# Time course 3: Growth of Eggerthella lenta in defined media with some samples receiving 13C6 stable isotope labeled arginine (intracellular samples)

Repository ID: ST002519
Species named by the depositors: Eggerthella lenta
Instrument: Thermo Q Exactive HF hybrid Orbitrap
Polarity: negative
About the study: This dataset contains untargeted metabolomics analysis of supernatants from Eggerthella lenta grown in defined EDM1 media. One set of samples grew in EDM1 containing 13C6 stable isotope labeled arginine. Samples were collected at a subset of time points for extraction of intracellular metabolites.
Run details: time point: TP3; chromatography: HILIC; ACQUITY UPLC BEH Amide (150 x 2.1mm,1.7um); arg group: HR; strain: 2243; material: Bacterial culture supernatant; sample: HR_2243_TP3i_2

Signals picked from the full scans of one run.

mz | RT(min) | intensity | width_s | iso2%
290.937 | 8.21 | 2.4e4 | 3 | -
142.982 | 8.21 | 2.3e4 | 6 | -
293.029 | 8.21 | 2.2e4 | 5 | -
64.746 | 8.21 | 2.1e4 | 3 | -
243.924 | 8.21 | 2.1e4 | 7 | -
499.049 | 8.21 | 2.1e4 | 5 | -
218.976 | 8.21 | 2.0e4 | 3 | -
233.155 | 8.21 | 2.0e4 | 7 | -
219.976 | 8.21 | 1.9e4 | 8 | -
64.773 | 8.21 | 1.8e4 | 4 | -
463.055 | 8.21 | 1.8e4 | 5 | -
68.014 | 8.21 | 1.8e4 | 14 | -
209.944 | 8.21 | 1.7e4 | 6 | -
354.025 | 8.21 | 1.6e4 | 5 | -
84.009 | 8.21 | 1.6e4 | 6 | -
138.971 | 8.22 | 2.0e5 | 3 | -
201.973 | 8.22 | 7.1e4 | 6 | -
178.007 | 8.22 | 4.4e4 | 7 | -
214.039 | 8.22 | 2.7e4 | 5 | -
184.890 | 8.22 | 2.5e4 | 7 | -
128.038 | 8.22 | 1.9e4 | 5 | -
83.931 | 8.22 | 1.8e4 | 8 | -
546.062 | 8.22 | 1.8e4 | 5 | -
126.031 | 8.22 | 1.7e4 | 18 | -
85.004 | 8.22 | 1.5e4 | 14 | -
85.947 | 8.23 | 1.7e4 | 7 | -
231.994 | 8.24 | 7.7e4 | 5 | -
189.946 | 8.24 | 3.3e4 | 6 | -
267.953 | 8.24 | 2.6e4 | 8 | -
358.008 | 8.24 | 2.4e4 | 7 | -
141.031 | 8.24 | 2.3e4 | 10 | -
118.933 | 8.24 | 2.1e4 | 10 | -
158.939 | 8.24 | 2.0e4 | 9 | -
204.932 | 8.24 | 2.0e4 | 4 | -
248.922 | 8.25 | 1.9e5 | 9 | -
299.919 | 8.25 | 8.3e4 | 37 | -
202.929 | 8.25 | 6.0e4 | 45 | -
91.019 | 8.25 | 4.7e4 | 7 | -
207.947 | 8.25 | 4.2e4 | 7 | -
140.986 | 8.25 | 3.5e4 | 34 | -
221.903 | 8.25 | 3.5e4 | 8 | -
263.982 | 8.25 | 3.2e4 | 12 | -
296.962 | 8.25 | 2.3e4 | 7 | -
147.927 | 8.25 | 2.2e4 | 15 | -
325.957 | 8.25 | 1.9e4 | 9 | -
137.024 | 8.25 | 1.7e4 | 13 | -
231.865 | 8.26 | 7.0e4 | 4 | -
285.964 | 8.26 | 3.6e4 | 10 | -
331.969 | 8.26 | 2.7e4 | 6 | -
240.871 | 8.26 | 2.4e4 | 21 | -
265.982 | 8.26 | 1.5e4 | 7 | -
160.081 | 8.28 | 3.2e4 | 3 | -
119.908 | 8.28 | 2.6e4 | 20 | -
159.078 | 8.29 | 5.6e4 | 3 | -
196.903 | 8.29 | 2.0e4 | 11 | -
223.909 | 8.30 | 7.5e4 | 20 | -
61.979 | 8.30 | 2.8e4 | 11 | -
146.969 | 8.30 | 2.0e4 | 9 | -
143.916 | 8.30 | 1.8e4 | 20 | -
256.847 | 8.30 | 1.5e4 | 11 | -
316.910 | 8.31 | 4.2e4 | 18 | -
121.944 | 8.31 | 2.7e4 | 15 | -
146.998 | 8.31 | 2.1e4 | 7 | -
353.951 | 8.31 | 1.5e4 | 7 | -
130.051 | 8.32 | 1.5e5 | 7 | -
273.891 | 8.32 | 9.1e4 | 11 | -
219.955 | 8.32 | 6.9e4 | 4 | -
231.999 | 8.32 | 4.8e4 | 3 | -
156.947 | 8.32 | 4.3e4 | 3 | -
100.916 | 8.32 | 2.1e4 | 4 | -
91.000 | 8.32 | 2.1e4 | 4 | -
171.911 | 8.32 | 2.0e4 | 21 | -
189.997 | 8.32 | 1.9e4 | 8 | -
274.891 | 8.32 | 1.9e4 | 10 | -
221.956 | 8.32 | 1.7e4 | 3 | -
349.868 | 8.32 | 1.7e4 | 16 | -
159.939 | 8.32 | 1.6e4 | 22 | -
237.871 | 8.32 | 1.6e4 | 18 | -
183.934 | 8.32 | 1.5e4 | 7 | -
178.110 | 8.33 | 2.3e5 | 3 | -
246.098 | 8.33 | 3.6e4 | 3 | -
367.907 | 8.33 | 2.2e4 | 13 | -
173.093 | 8.33 | 2.1e4 | 4 | -
238.870 | 8.33 | 2.0e4 | 8 | -
188.946 | 8.33 | 1.6e4 | 4 | -
245.115 | 8.34 | 3.5e4 | 4 | -
135.895 | 8.34 | 2.9e4 | 20 | -
129.976 | 8.36 | 1.4e5 | 8 | -
91.019 | 8.36 | 5.7e4 | 18 | -
146.999 | 8.36 | 2.4e4 | 9 | -
387.115 | 8.37 | 2.9e4 | 3 | -
148.970 | 8.37 | 2.3e4 | 18 | -
404.105 | 8.37 | 1.6e4 | 5 | -
260.917 | 8.38 | 1.5e4 | 15 | -
144.954 | 8.40 | 1.8e4 | 11 | -
325.863 | 8.40 | 1.6e4 | 16 | -
207.919 | 8.41 | 3.7e4 | 10 | -
335.891 | 8.41 | 3.2e4 | 16 | -
153.869 | 8.41 | 3.0e4 | 11 | -
259.816 | 8.41 | 2.2e4 | 7 | -
155.866 | 8.41 | 2.2e4 | 10 | -
224.909 | 8.41 | 1.7e4 | 18 | -
318.103 | 8.42 | 2.0e5 | 3 | -
255.822 | 8.42 | 6.8e4 | 7 | -
257.819 | 8.42 | 6.0e4 | 7 | -
339.081 | 8.42 | 5.1e4 | 4 | -
214.880 | 8.42 | 5.0e4 | 10 | -
325.017 | 8.42 | 4.0e4 | 4 | -
340.085 | 8.42 | 3.8e4 | 4 | -
315.834 | 8.42 | 3.4e4 | 7 | -
231.999 | 8.42 | 3.0e4 | 4 | -
213.880 | 8.43 | 2.1e5 | 16 | -
165.895 | 8.43 | 3.3e4 | 20 | -
115.945 | 8.43 | 3.2e4 | 7 | -
160.842 | 8.43 | 2.8e4 | 10 | -
188.933 | 8.43 | 2.4e4 | 20 | -
275.880 | 8.43 | 1.6e4 | 12 | -
167.837 | 8.43 | 1.6e4 | 5 | -
177.903 | 8.45 | 9.8e4 | 18 | -
163.897 | 8.45 | 8.7e4 | 19 | -
215.877 | 8.45 | 7.9e4 | 16 | -
119.947 | 8.45 | 6.8e4 | 16 | -
197.963 | 8.45 | 5.8e4 | 17 | -
180.973 | 8.45 | 3.7e4 | 13 | -
187.861 | 8.45 | 3.7e4 | 9 | -
229.901 | 8.45 | 3.1e4 | 17 | -
317.830 | 8.45 | 2.4e4 | 8 | -
294.831 | 8.45 | 2.3e4 | 11 | -
267.848 | 8.45 | 2.2e4 | 8 | -
239.903 | 8.45 | 2.1e4 | 11 | -
243.900 | 8.45 | 1.6e4 | 7 | -
386.842 | 8.45 | 1.5e4 | 11 | -
129.976 | 8.46 | 1.6e5 | 8 | -
130.051 | 8.46 | 1.4e5 | 5 | -
132.868 | 8.46 | 7.7e4 | 15 | -
326.904 | 8.46 | 5.8e4 | 13 | -
248.961 | 8.46 | 4.4e4 | 13 | -
180.900 | 8.46 | 3.8e4 | 15 | -
102.957 | 8.46 | 3.7e4 | 14 | -
199.851 | 8.46 | 3.2e4 | 17 | -
265.851 | 8.46 | 2.7e4 | 11 | -
162.839 | 8.46 | 2.3e4 | 9 | -
316.948 | 8.46 | 2.3e4 | 13 | -
170.833 | 8.46 | 2.3e4 | 10 | -
219.846 | 8.46 | 1.9e4 | 10 | -
112.963 | 8.46 | 1.8e4 | 10 | -
178.903 | 8.46 | 1.8e4 | 16 | -
144.943 | 8.46 | 1.6e4 | 19 | -
170.871 | 8.46 | 1.5e4 | 8 | -
328.904 | 8.46 | 1.5e4 | 8 | -
136.892 | 8.47 | 8.3e4 | 18 | -
258.916 | 8.47 | 6.1e4 | 15 | -
164.957 | 8.47 | 6.1e4 | 17 | -
134.865 | 8.47 | 5.3e4 | 11 | -
196.895 | 8.47 | 3.6e4 | 16 | -
394.891 | 8.47 | 2.9e4 | 11 | -
148.919 | 8.47 | 1.5e4 | 19 | -
254.927 | 8.47 | 1.5e4 | 13 | -
147.963 | 8.47 | 1.5e4 | 7 | -
161.914 | 8.48 | 3.5e4 | 17 | -
194.924 | 8.48 | 2.3e4 | 19 | -
192.900 | 8.48 | 2.3e4 | 17 | -
285.909 | 8.48 | 2.2e4 | 18 | -
264.882 | 8.48 | 1.9e4 | 6 | -
168.836 | 8.48 | 1.9e4 | 7 | -
104.954 | 8.48 | 1.6e4 | 13 | -
174.887 | 8.48 | 1.5e4 | 6 | -
164.039 | 8.49 | 9.4e4 | 5 | -
174.956 | 8.49 | 2.9e4 | 34 | -
136.863 | 8.49 | 2.9e4 | 14 | -
232.026 | 8.49 | 2.3e4 | 3 | -
132.900 | 8.49 | 1.5e4 | 18 | -
117.929 | 8.51 | 1.9e5 | 9 | -
130.051 | 8.51 | 1.4e5 | 4 | -
203.021 | 8.52 | 4.8e4 | 4 | -
142.944 | 8.52 | 3.6e4 | 3 | -
291.996 | 8.52 | 1.9e4 | 3 | -
223.134 | 8.52 | 1.6e4 | 4 | -
212.130 | 8.52 | 1.6e4 | 31 | -
214.053 | 8.53 | 1.8e5 | 4 | -
230.040 | 8.53 | 1.8e5 | 5 | -
314.117 | 8.53 | 1.7e5 | 3 | -
313.113 | 8.53 | 1.4e5 | 3 | -
231.043 | 8.53 | 1.2e5 | 5 | -
331.996 | 8.53 | 1.2e5 | 4 | -
127.051 | 8.53 | 1.0e5 | 4 | -
332.999 | 8.53 | 9.1e4 | 4 | -
200.997 | 8.53 | 8.2e4 | 4 | -
128.055 | 8.53 | 7.8e4 | 4 | -
244.987 | 8.53 | 7.1e4 | 4 | -
315.120 | 8.53 | 7.0e4 | 3 | -
182.987 | 8.53 | 6.7e4 | 4 | -
227.985 | 8.53 | 6.1e4 | 4 | -
292.135 | 8.53 | 4.9e4 | 3 | -
382.104 | 8.53 | 4.7e4 | 3 | -
245.991 | 8.53 | 4.6e4 | 4 | -
285.990 | 8.53 | 4.4e4 | 4 | -
392.060 | 8.53 | 4.3e4 | 4 | -
228.988 | 8.53 | 3.7e4 | 3 | -
286.994 | 8.53 | 3.1e4 | 4 | -
